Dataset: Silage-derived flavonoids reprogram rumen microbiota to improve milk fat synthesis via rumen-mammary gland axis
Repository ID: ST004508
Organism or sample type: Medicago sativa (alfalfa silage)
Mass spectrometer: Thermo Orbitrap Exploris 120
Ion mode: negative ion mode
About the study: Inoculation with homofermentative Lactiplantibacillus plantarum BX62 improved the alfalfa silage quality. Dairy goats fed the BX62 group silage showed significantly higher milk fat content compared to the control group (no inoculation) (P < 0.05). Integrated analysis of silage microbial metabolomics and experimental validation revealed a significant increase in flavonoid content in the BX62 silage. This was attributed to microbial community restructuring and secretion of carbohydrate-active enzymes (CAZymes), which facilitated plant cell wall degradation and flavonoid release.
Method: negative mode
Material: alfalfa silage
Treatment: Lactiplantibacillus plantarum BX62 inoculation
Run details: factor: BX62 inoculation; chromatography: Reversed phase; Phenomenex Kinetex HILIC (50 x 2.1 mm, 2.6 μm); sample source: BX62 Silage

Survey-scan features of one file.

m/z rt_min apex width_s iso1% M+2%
459.1489 3.45 2.0e6 4 - -
258.0914 3.45 2.0e6 4 - -
203.1279 3.45 1.9e6 4 - -
404.1920 3.45 1.7e6 4 - -
502.1112 3.45 1.5e6 4 57 -
870.3203 3.45 1.5e6 3 - -
341.1702 3.45 1.3e6 4 - -
573.2723 3.45 1.2e6 6 72 -
595.2665 3.45 1.0e6 2 - -
721.3072 3.45 1.0e6 2 - -
633.0860 3.45 9.9e5 3 - -
489.2287 3.45 9.8e5 1 - -
787.3294 3.45 9.6e5 2 - -
706.3025 3.46 4.5e6 3 62 -
547.1438 3.46 2.4e6 5 37 -
713.1715 3.46 2.2e6 3 46 -
405.2002 3.46 1.9e6 4 55 -
599.0810 3.46 1.5e6 3 - -
496.1101 3.46 1.3e6 5 - -
661.2481 3.46 1.2e6 4 - -
728.3168 3.46 1.0e6 2 96 -
803.2353 3.46 1.0e6 2 - -
701.2075 3.46 9.8e5 2 - -
605.2593 3.46 9.7e5 1 - -
553.1696 3.47 7.3e6 2 31 -
614.2647 3.47 2.5e6 2 72 -
555.1852 3.47 2.0e6 2 - -
406.5721 3.47 1.8e6 4 - -
615.0763 3.47 1.6e6 3 - -
487.7050 3.47 1.4e6 2 73 -
868.3050 3.47 1.0e6 1 - -
478.1597 3.47 9.6e5 4 - -
348.0341 3.47 5.2e6 3 23 -
685.2110 3.47 4.2e6 3 43 -
585.0653 3.47 3.9e6 2 29 -
375.0341 3.47 2.7e6 3 - -
536.1181 3.47 2.5e6 3 - -
113.0603 3.47 2.1e6 2 - -
589.2619 3.47 2.1e6 2 41 -
445.0215 3.47 2.0e6 3 - -
627.2425 3.47 1.0e6 2 - -
569.0704 3.48 7.1e6 2 42 -
539.0811 3.48 6.9e6 3 30 -
599.1957 3.48 6.9e6 4 30 -
627.1373 3.48 6.9e6 2 30 -
785.1551 3.48 6.3e6 5 45 15
392.0731 3.48 6.2e6 4 39 -
811.1850 3.48 4.5e6 2 55 -
412.2084 3.48 3.9e6 3 40 -
711.1537 3.48 3.8e6 3 36 -
655.2873 3.48 3.5e6 3 61 -
575.1279 3.48 3.4e6 3 30 -
522.1018 3.48 2.7e6 3 - -
389.0498 3.48 2.6e6 3 - -
997.1992 3.48 2.5e6 2 53 -
402.9744 3.48 2.4e6 3 - -
419.1979 3.48 2.3e6 3 50 -
253.1434 3.48 1.9e6 9 - -
133.0294 3.48 1.8e6 4 - -
1083.1999 3.48 1.6e6 2 - -
470.2317 3.48 1.5e6 4 - -
384.9643 3.48 1.3e6 3 - -
376.0960 3.48 1.3e6 4 - -
435.0916 3.48 1.3e6 2 - -
523.0855 3.48 1.2e6 2 - -
181.0497 3.48 1.1e6 2 - -
1073.5492 3.48 1.1e6 3 - -
798.1569 3.48 5.7e6 6 30 -
529.1694 3.48 5.1e6 3 26 -
525.1379 3.48 5.1e6 2 28 -
694.3007 3.48 4.2e6 2 81 -
177.0548 3.48 2.5e6 3 - -
449.0736 3.48 2.0e6 4 - -
561.1135 3.48 1.6e6 4 - -
799.2067 3.48 1.3e6 2 - -
1093.8836 3.48 1.2e6 2 - -
507.2427 3.49 8.1e6 3 - -
283.0235 3.49 7.6e6 4 - -
483.1985 3.49 4.6e6 3 24 37
544.2490 3.49 4.4e6 3 65 -
1096.5353 3.49 2.7e6 3 105 -
321.0160 3.49 2.2e6 3 - -
587.2470 3.49 1.9e6 2 - -
537.2536 3.49 1.5e6 2 - -
510.2179 3.49 1.5e6 1 - -
813.1486 3.49 1.5e6 5 - -
550.2507 3.49 1.3e6 3 - -
580.2797 3.49 1.2e6 8 - -
399.1288 3.49 1.1e6 5 - -
286.0702 3.49 1.1e6 6 - -
1103.5605 3.50 8.0e6 3 67 20
1104.0629 3.50 4.4e6 3 122 -
447.2216 3.50 4.2e6 3 21 -
569.2642 3.50 2.8e6 3 59 -
950.3574 3.50 2.7e6 4 108 -
1090.0085 3.50 2.2e6 2 196 -
420.2059 3.50 1.9e6 7 - -
943.3316 3.50 1.8e6 3 113 -
451.0680 3.50 1.7e6 4 - -
857.2134 3.50 1.7e6 5 - -
